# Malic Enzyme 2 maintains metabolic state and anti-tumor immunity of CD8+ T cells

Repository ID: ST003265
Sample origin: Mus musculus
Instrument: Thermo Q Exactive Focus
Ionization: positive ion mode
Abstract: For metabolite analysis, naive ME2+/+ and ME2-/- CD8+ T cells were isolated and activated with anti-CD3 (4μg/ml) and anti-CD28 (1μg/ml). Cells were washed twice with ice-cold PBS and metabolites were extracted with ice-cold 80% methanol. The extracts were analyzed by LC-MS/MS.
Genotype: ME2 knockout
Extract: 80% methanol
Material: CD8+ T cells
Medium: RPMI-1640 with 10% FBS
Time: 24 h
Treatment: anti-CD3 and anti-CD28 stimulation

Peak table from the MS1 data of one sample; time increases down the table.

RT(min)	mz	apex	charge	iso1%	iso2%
25.27	198.185	1.8e5	-	-	-
25.27	173.132	1.4e5	-	-	-
25.29	209.153	3.0e5	-	-	-
25.29	321.315	2.8e5	-	-	-
25.29	175.086	2.2e5	-	-	-
25.30	391.284	1.2e6	1	25	-
25.30	336.326	4.0e5	-	-	-
25.30	244.191	2.6e5	-	-	-
25.30	383.399	1.9e5	-	-	-
25.30	346.946	1.7e5	-	-	-
25.32	413.266	5.1e5	1	31	-
25.32	229.199	1.6e5	-	-	-
25.32	286.220	1.3e5	-	-	-
25.32	191.143	1.1e5	-	-	-
25.33	122.096	1.9e5	-	-	-
25.33	441.297	1.3e5	-	-	-
25.33	176.998	1.1e5	-	-	-
25.35	358.368	5.7e5	1	25	-
25.35	419.315	2.4e5	-	-	-
25.35	366.373	2.2e5	-	-	-
25.35	302.144	1.5e5	-	-	-
25.35	340.357	1.5e5	-	-	-
25.38	125.107	2.4e5	-	-	-
25.38	293.208	1.4e5	-	-	-
25.38	108.081	1.3e5	-	-	-
25.39	218.211	3.6e5	-	-	-
25.42	217.107	2.9e5	-	-	-
25.42	379.305	1.3e5	-	-	-
25.44	169.076	6.1e5	-	-	-
25.44	316.188	2.8e5	-	-	-
25.44	210.160	1.3e5	-	-	-
25.45	80.049	1.3e6	-	-	-
25.45	167.154	2.2e5	-	-	-
25.45	256.227	1.2e5	-	-	-
25.47	98.984	2.6e5	-	-	-
25.48	182.129	1.2e5	-	-	-
25.50	142.123	2.0e5	-	-	-
25.50	254.975	1.2e5	-	-	-
25.51	321.240	2.4e5	-	-	-
25.53	907.162	2.1e5	-	-	-
